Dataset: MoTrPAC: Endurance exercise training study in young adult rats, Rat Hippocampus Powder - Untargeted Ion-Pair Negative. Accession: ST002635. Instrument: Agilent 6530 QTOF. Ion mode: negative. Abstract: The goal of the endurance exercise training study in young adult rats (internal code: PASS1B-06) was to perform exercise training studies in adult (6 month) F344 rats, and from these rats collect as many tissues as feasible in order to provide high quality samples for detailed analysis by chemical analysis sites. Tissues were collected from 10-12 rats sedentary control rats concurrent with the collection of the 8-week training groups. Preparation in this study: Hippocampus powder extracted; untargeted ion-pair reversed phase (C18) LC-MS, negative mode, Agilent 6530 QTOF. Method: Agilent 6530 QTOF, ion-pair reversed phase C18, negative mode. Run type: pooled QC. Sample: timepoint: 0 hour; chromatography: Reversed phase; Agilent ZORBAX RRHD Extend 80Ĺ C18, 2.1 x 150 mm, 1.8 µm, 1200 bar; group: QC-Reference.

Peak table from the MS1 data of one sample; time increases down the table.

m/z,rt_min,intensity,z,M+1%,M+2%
665.989,9.34,8.4e2,-,-,-
756.987,9.36,1.9e3,-,-,-
622.069,9.36,1.0e3,-,-,-
883.239,9.36,1.0e3,-,-,-
663.015,9.36,8.6e2,-,-,-
934.089,9.36,6.3e2,-,-,-
1197.049,9.38,1.4e3,1,68,-
841.965,9.38,1.2e3,-,-,-
975.118,9.38,7.1e2,-,-,-
707.016,9.39,2.1e3,1,33,-
650.035,9.39,2.0e3,-,-,-
732.041,9.39,1.3e3,1,30,-
926.943,9.39,1.3e3,-,-,-
726.028,9.39,1.3e3,1,28,-
729.003,9.39,1.1e3,-,-,-
706.003,9.39,8.3e2,-,-,-
1052.946,9.39,8.1e2,-,-,-
876.972,9.39,7.9e2,-,-,-
819.996,9.39,7.8e2,-,-,-
933.063,9.39,6.9e2,2,83,-
967.967,9.41,1.5e3,-,-,-
922.077,9.41,9.1e2,-,-,-
861.074,9.41,8.1e2,-,-,-
814.044,9.41,5.8e2,-,-,-
704.042,9.43,1.8e3,-,-,-
839.289,9.43,1.5e3,1,53,-
644.030,9.43,9.5e2,-,-,-
791.994,9.43,9.0e2,-,-,-
799.011,9.43,8.9e2,-,-,-
1137.921,9.43,8.2e2,-,-,-
797.239,9.43,7.6e2,-,-,-
961.950,9.43,6.5e2,-,-,-
689.360,9.43,6.1e2,-,-,-
997.096,9.44,1.1e3,-,-,-
955.972,9.44,6.6e2,-,-,-
535.038,9.46,9.2e2,-,-,-
1015.098,9.46,6.4e2,-,-,-
132.923,9.46,5.8e2,-,-,-
634.130,9.48,6.3e2,-,-,-
825.083,9.48,6.1e2,-,-,-
112.987,9.48,6.0e2,-,-,-
571.853,9.54,7.1e2,-,-,-
649.366,9.54,6.2e2,-,-,-
588.074,9.56,2.0e3,1,23,-
401.900,9.59,7.7e2,-,-,-
469.027,9.61,6.5e2,-,-,-
736.360,9.63,7.2e2,-,-,-
749.187,9.63,7.0e2,-,-,-
643.041,9.64,1.9e3,-,-,-
665.025,9.64,1.6e3,-,-,-
580.047,9.64,1.5e3,-,-,-
733.385,9.64,7.5e2,-,-,-
750.003,9.64,6.7e2,-,-,-
788.068,9.66,1.0e3,-,-,-
810.049,9.66,8.0e2,-,-,-
566.125,9.69,6.0e2,-,-,-
59.015,9.74,2.0e3,-,-,-
137.038,9.76,1.4e3,-,-,-
369.277,9.78,9.4e2,-,-,-
88.989,9.79,8.0e2,-,-,-
620.021,9.79,7.8e2,-,-,-
884.000,9.79,5.8e2,-,-,-
840.034,9.81,1.2e3,-,-,-
764.049,9.81,8.5e2,-,-,-
96.960,9.83,1.4e3,-,-,-
762.087,9.84,8.7e2,-,-,-
780.391,9.84,7.6e2,-,-,-
806.049,9.84,6.9e2,-,-,-
784.067,9.86,1.5e3,-,-,-
119.036,9.86,1.1e3,-,-,-
955.974,9.86,6.7e2,-,-,-
1091.146,9.88,6.8e2,-,-,-
572.080,9.89,2.0e3,1,34,-
369.275,9.89,9.1e2,-,-,-
994.984,9.89,8.8e2,-,-,-
996.010,9.89,7.2e2,-,-,-
973.000,9.89,6.9e2,-,-,-
532.982,9.91,1.5e3,-,-,-
897.010,9.91,1.4e3,1,39,-
1113.127,9.91,8.1e2,-,-,-
545.971,9.91,7.1e2,-,-,-
1108.244,9.91,6.6e2,-,-,-
511.001,9.93,1.7e3,-,-,-
530.007,9.93,8.2e2,-,-,-
1003.972,9.94,6.8e2,-,-,-
617.957,9.96,9.9e2,-,-,-
918.996,9.96,7.9e2,-,-,-
702.938,9.96,6.3e2,-,-,-
448.005,9.99,7.9e2,-,-,-
662.159,10.04,1.2e3,-,-,-
674.084,10.04,7.2e2,-,-,-
505.001,10.06,7.2e2,-,-,-
472.001,10.14,7.5e2,-,-,-
511.010,10.14,6.1e2,-,-,-
868.442,10.14,6.0e2,-,-,-
1062.018,10.16,1.2e3,-,-,-
463.013,10.19,6.8e2,-,-,-
231.943,10.26,6.6e2,-,-,-
762.536,10.31,5.8e2,-,-,-
130.944,10.33,9.2e2,-,-,-
469.028,10.33,8.0e2,-,-,-
59.015,10.34,1.2e3,-,-,-
443.250,10.34,1.1e3,-,-,-
316.921,10.34,9.0e2,-,-,-
124.983,10.44,6.1e2,-,-,-
161.913,10.46,1.3e3,-,-,-
527.227,10.51,8.7e2,-,-,-
880.240,10.52,2.1e3,1,43,-
735.240,10.52,9.7e2,-,-,-
585.127,10.52,9.1e2,-,-,-
817.243,10.52,8.1e2,-,-,-
591.143,10.54,2.2e3,1,48,-
1166.360,10.54,2.1e3,1,76,32
512.116,10.54,2.0e3,-,-,-
1163.385,10.54,1.4e3,1,77,39
755.150,10.54,1.1e3,-,-,-
965.214,10.54,9.0e2,-,-,-
1060.405,10.54,7.7e2,-,-,-
953.253,10.54,7.5e2,-,-,-
820.219,10.54,6.3e2,-,-,-
899.244,10.54,6.2e2,-,-,-
855.000,10.56,2.2e3,1,43,-
770.023,10.56,2.0e3,1,29,-
597.093,10.56,1.8e3,-,-,-
1053.168,10.56,1.7e3,-,-,-
594.117,10.56,1.3e3,-,-,-
1138.148,10.56,1.2e3,1,67,-
486.876,10.56,1.1e3,-,-,-
959.265,10.56,1.1e3,1,54,-
679.096,10.56,1.0e3,-,-,-
1041.266,10.56,7.0e2,-,-,-
676.122,10.57,1.3e3,-,-,-
682.072,10.57,1.1e3,-,-,-
527.046,10.57,8.6e2,-,-,-
1194.912,10.57,8.1e2,-,-,-
667.133,10.57,7.6e2,-,-,-
670.102,10.57,6.7e2,-,-,-
1038.015,10.57,6.5e2,-,-,-
707.031,10.57,6.4e2,-,-,-
764.073,10.57,6.2e2,-,-,-
752.113,10.57,5.9e2,-,-,-
673.146,10.59,1.3e3,1,44,-
939.989,10.59,9.7e2,-,-,-
511.151,10.59,7.9e2,-,-,-
826.787,10.61,1.8e3,-,-,-
579.028,10.61,1.5e3,-,-,-
1024.954,10.61,9.3e2,-,-,-
432.125,10.61,7.6e2,-,-,-
761.100,10.61,6.2e2,-,-,-
656.831,10.62,1.9e3,-,-,-
401.899,10.62,1.2e3,-,-,-
601.009,10.62,9.1e2,-,-,-
231.944,10.62,7.8e2,-,-,-
622.989,10.62,6.6e2,-,-,-
59.014,10.62,5.9e2,-,-,-
571.854,10.64,1.4e3,-,-,-
996.742,10.64,1.4e3,-,-,-
953.043,10.64,9.5e2,-,-,-
741.810,10.66,2.0e3,-,-,-
911.763,10.66,1.9e3,-,-,-
707.967,10.66,6.2e2,-,-,-
806.134,10.69,2.1e3,1,29,-
1081.719,10.69,1.2e3,-,-,-
806.130,10.71,1.9e3,1,32,-
1166.697,10.71,9.7e2,-,-,-
891.111,10.72,8.9e2,-,-,-
828.113,10.74,6.0e2,-,-,-
417.119,10.82,1.6e3,-,-,-
502.100,10.84,8.5e2,-,-,-
505.988,10.84,6.8e2,-,-,-
926.985,10.87,5.9e2,-,-,-
459.193,11.19,1.1e3,-,-,-
395.147,11.19,9.6e2,-,-,-
130.993,11.21,1.4e3,-,-,-
187.006,11.21,9.3e2,-,-,-
379.297,11.21,6.5e2,-,-,-
257.983,11.21,6.0e2,-,-,-
112.986,11.22,2.2e3,-,-,-
443.182,11.22,1.2e3,-,-,-
241.011,11.24,1.5e3,-,-,-
377.191,11.24,8.7e2,-,-,-
1124.084,11.24,5.9e2,-,-,-
115.921,11.26,1.9e3,-,-,-
84.991,11.26,1.5e3,-,-,-
1093.156,11.27,1.6e3,1,34,33
226.995,11.27,1.5e3,-,-,-
1071.174,11.29,1.7e3,1,34,-
1115.138,11.29,1.1e3,-,-,-
1137.118,11.31,5.9e2,1,64,-
100.934,11.32,1.8e3,-,-,-
99.926,11.32,9.4e2,-,-,-
395.151,11.32,8.6e2,-,-,-
788.087,11.34,7.0e2,-,-,-
225.926,11.36,6.9e2,-,-,-
910.996,11.36,5.8e2,-,-,-
741.808,11.37,2.1e3,-,-,-
571.853,11.37,1.7e3,-,-,-
259.000,11.37,1.3e3,-,-,-
766.106,11.37,1.2e3,-,-,-
1122.994,11.37,1.2e3,-,-,-
868.062,11.37,7.9e2,-,-,-
401.338,11.37,7.2e2,-,-,-
231.944,11.39,1.3e3,-,-,-
1038.016,11.39,1.0e3,-,-,-
953.041,11.39,9.0e2,-,-,-
766.112,11.41,1.4e3,-,-,-
402.298,11.51,1.1e3,-,-,-
808.117,11.51,9.3e2,-,-,-
967.058,11.51,6.6e2,-,-,-
712.124,11.51,6.2e2,-,-,-
366.265,11.52,2.0e3,1,35,-
919.021,11.52,1.6e3,1,51,-
395.145,11.52,6.4e2,-,-,-
373.217,11.52,6.1e2,-,-,-
399.322,11.54,1.4e3,1,35,-
1137.010,11.54,6.9e2,-,-,-
797.102,11.54,6.7e2,-,-,-
339.302,11.56,1.4e3,-,-,-
882.078,11.56,1.1e3,-,-,-
1052.033,11.56,7.2e2,-,-,-
372.214,11.57,1.9e3,-,-,-
403.300,11.61,8.2e2,-,-,-
168.990,11.67,2.0e3,-,-,-
477.184,11.67,1.9e3,-,-,-
259.001,11.71,1.2e3,-,-,-
201.023,11.77,1.6e3,-,-,-
316.921,11.82,1.7e3,-,-,-
131.944,11.82,1.1e3,-,-,-
357.313,11.86,1.4e3,1,27,-
180.990,11.86,1.0e3,-,-,-
485.333,11.91,1.2e3,-,-,-
327.196,11.91,1.1e3,-,-,-
340.306,11.91,9.3e2,-,-,-
509.191,11.96,1.2e3,-,-,-
943.999,12.01,1.1e3,-,-,-
343.260,12.01,7.7e2,-,-,-
996.740,12.02,2.2e3,-,-,-
953.040,12.04,9.1e2,-,-,-
808.598,12.12,1.1e3,1,70,-
432.272,12.14,2.2e3,-,-,-
911.764,12.14,1.9e3,-,-,-
836.149,12.14,1.6e3,1,32,-
401.899,12.14,1.6e3,-,-,-
1122.994,12.14,7.8e2,-,-,-
730.620,12.17,1.1e3,-,-,-
984.081,12.17,6.2e2,-,-,-
486.877,12.19,1.5e3,-,-,-
667.626,12.19,1.0e3,-,-,-
469.029,12.20,2.0e3,-,-,-
554.007,12.20,1.6e3,1,25,-
593.022,12.20,8.5e2,-,-,-
143.993,12.20,6.5e2,-,-,-
511.016,12.20,6.2e2,-,-,-
119.036,12.22,1.2e3,-,-,-
551.034,12.22,8.2e2,-,-,-
595.994,12.22,6.2e2,-,-,-
629.993,12.24,1.2e3,-,-,-
545.017,12.25,2.0e3,-,-,-
627.018,12.25,1.7e3,-,-,-
547.989,12.25,1.5e3,-,-,-
507.976,12.25,1.1e3,-,-,-
217.003,12.25,8.9e2,-,-,-
747.968,12.25,8.3e2,-,-,-
632.963,12.25,6.7e2,-,-,-
731.624,12.25,6.3e2,-,-,-
905.743,12.25,6.0e2,-,-,-
671.982,12.27,1.4e3,-,-,-
430.328,12.27,1.4e3,-,-,-
589.979,12.27,1.2e3,-,-,-
550.963,12.27,1.2e3,-,-,-
465.988,12.27,1.1e3,-,-,-
709.018,12.27,8.2e2,-,-,-
427.355,12.27,7.8e2,-,-,-
623.974,12.27,7.2e2,-,-,-
456.996,12.29,1.3e3,-,-,-
703.005,12.29,9.9e2,-,-,-
744.993,12.29,7.9e2,-,-,-
583.962,12.29,7.6e2,-,-,-
680.970,12.29,6.9e2,-,-,-
1051.943,12.29,6.5e2,-,-,-
380.282,12.29,6.3e2,-,-,-
587.004,12.30,1.7e3,-,-,-
498.981,12.30,1.4e3,-,-,-
621.000,12.30,1.3e3,-,-,-
243.899,12.30,1.2e3,-,-,-
381.008,12.30,1.1e3,-,-,-
541.973,12.30,8.8e2,-,-,-
592.952,12.30,7.9e2,-,-,-
705.980,12.30,6.0e2,-,-,-
505.002,12.32,1.3e3,-,-,-
422.997,12.32,1.2e3,-,-,-
538.999,12.32,1.2e3,-,-,-
276.991,12.32,1.0e3,-,-,-
580.986,12.32,9.3e2,-,-,-
586.935,12.32,7.9e2,-,-,-
790.957,12.32,7.7e2,-,-,-
638.980,12.32,7.5e2,-,-,-
704.980,12.32,6.3e2,-,-,-
786.984,12.32,6.2e2,-,-,-
662.992,12.34,1.0e3,-,-,-
665.966,12.34,7.7e2,-,-,-
709.025,12.34,6.9e2,-,-,-
614.985,12.34,5.9e2,-,-,-
1040.032,12.34,5.8e2,-,-,-
669.006,12.37,9.1e2,-,-,-
633.029,12.37,6.5e2,-,-,-
395.882,12.42,9.0e2,-,-,-
565.963,12.42,6.2e2,-,-,-
924.126,12.44,1.1e3,-,-,-
833.129,12.44,8.1e2,-,-,-
1088.062,12.44,7.1e2,-,-,-
1094.080,12.44,5.9e2,-,-,-
565.838,12.45,7.4e2,-,-,-
414.261,12.47,2.2e3,-,-,-
748.158,12.47,6.9e2,-,-,-
593.020,12.47,6.5e2,-,-,-
839.146,12.47,6.0e2,-,-,-
905.746,12.49,9.3e2,-,-,-
1009.101,12.49,6.4e2,-,-,-
112.986,12.50,1.1e3,-,-,-
650.813,12.50,5.9e2,-,-,-
671.023,12.52,8.5e2,-,-,-
641.044,12.52,7.6e2,-,-,-
711.995,12.54,7.8e2,-,-,-
294.982,12.55,1.2e3,-,-,-
820.769,12.55,1.1e3,-,-,-
387.025,12.55,6.5e2,-,-,-
598.968,12.57,5.9e2,-,-,-
310.905,12.59,9.2e2,-,-,-
399.324,12.59,8.2e2,-,-,-
559.186,12.59,6.6e2,-,-,-
777.064,12.59,6.3e2,-,-,-
514.282,12.60,1.7e3,-,-,-
735.791,12.60,9.8e2,-,-,-
675.027,12.60,6.9e2,-,-,-
990.726,12.62,9.3e2,-,-,-
512.268,12.64,2.1e3,1,35,-
484.375,12.64,1.1e3,-,-,-
760.480,12.64,9.9e2,-,-,-
100.934,12.64,7.9e2,-,-,-
627.037,12.64,6.7e2,-,-,-
729.052,12.64,6.6e2,-,-,-
641.011,12.65,5.8e2,-,-,-
631.032,12.67,6.1e2,-,-,-
659.027,12.69,8.8e2,-,-,-
402.300,12.70,7.4e2,-,-,-
721.010,12.70,6.1e2,-,-,-
583.047,12.70,6.0e2,-,-,-
1160.679,12.72,8.9e2,-,-,-
675.019,12.74,1.1e3,-,-,-
753.029,12.74,8.2e2,-,-,-
681.042,12.74,8.1e2,-,-,-
513.993,12.74,7.0e2,-,-,-
737.039,12.75,7.7e2,-,-,-
131.944,12.75,7.0e2,-,-,-
689.052,12.75,6.0e2,-,-,-
801.036,12.75,5.8e2,-,-,-
339.302,12.77,6.1e2,-,-,-
1075.702,12.79,1.2e3,-,-,-
474.237,12.79,1.1e3,-,-,-
326.987,12.79,9.4e2,-,-,-
864.180,12.79,8.5e2,-,-,-
595.991,12.79,7.9e2,-,-,-
705.024,12.79,6.5e2,-,-,-
402.297,12.80,1.0e3,-,-,-
627.025,12.80,8.3e2,-,-,-
783.076,12.80,7.5e2,-,-,-
695.050,12.80,7.1e2,-,-,-
119.035,12.80,7.1e2,-,-,-
556.984,12.80,6.7e2,-,-,-
557.026,12.80,6.4e2,-,-,-
591.034,12.82,7.7e2,-,-,-
649.053,12.82,6.7e2,-,-,-
733.029,12.82,6.6e2,-,-,-
675.031,12.84,1.3e3,-,-,-
425.338,12.84,1.1e3,-,-,-
919.016,12.84,6.3e2,-,-,-
811.055,12.84,6.2e2,-,-,-
387.024,12.84,6.0e2,-,-,-
727.025,12.85,1.2e3,-,-,-
701.028,12.85,9.8e2,-,-,-
655.031,12.85,6.9e2,-,-,-
697.026,12.85,6.9e2,-,-,-
723.036,12.87,9.8e2,-,-,-
639.038,12.87,8.9e2,-,-,-
787.035,12.87,8.5e2,-,-,-
645.024,12.87,8.4e2,-,-,-
673.046,12.87,8.2e2,-,-,-
793.051,12.87,8.0e2,-,-,-
719.027,12.87,8.0e2,-,-,-
769.035,12.87,7.8e2,-,-,-
693.051,12.87,7.8e2,-,-,-
761.038,12.87,7.6e2,-,-,-
589.033,12.87,7.2e2,-,-,-
559.039,12.87,7.2e2,-,-,-
725.032,12.87,6.9e2,-,-,-
595.035,12.87,6.0e2,-,-,-
813.035,12.87,5.8e2,-,-,-
663.031,12.89,1.3e3,-,-,-
677.042,12.89,1.2e3,-,-,-
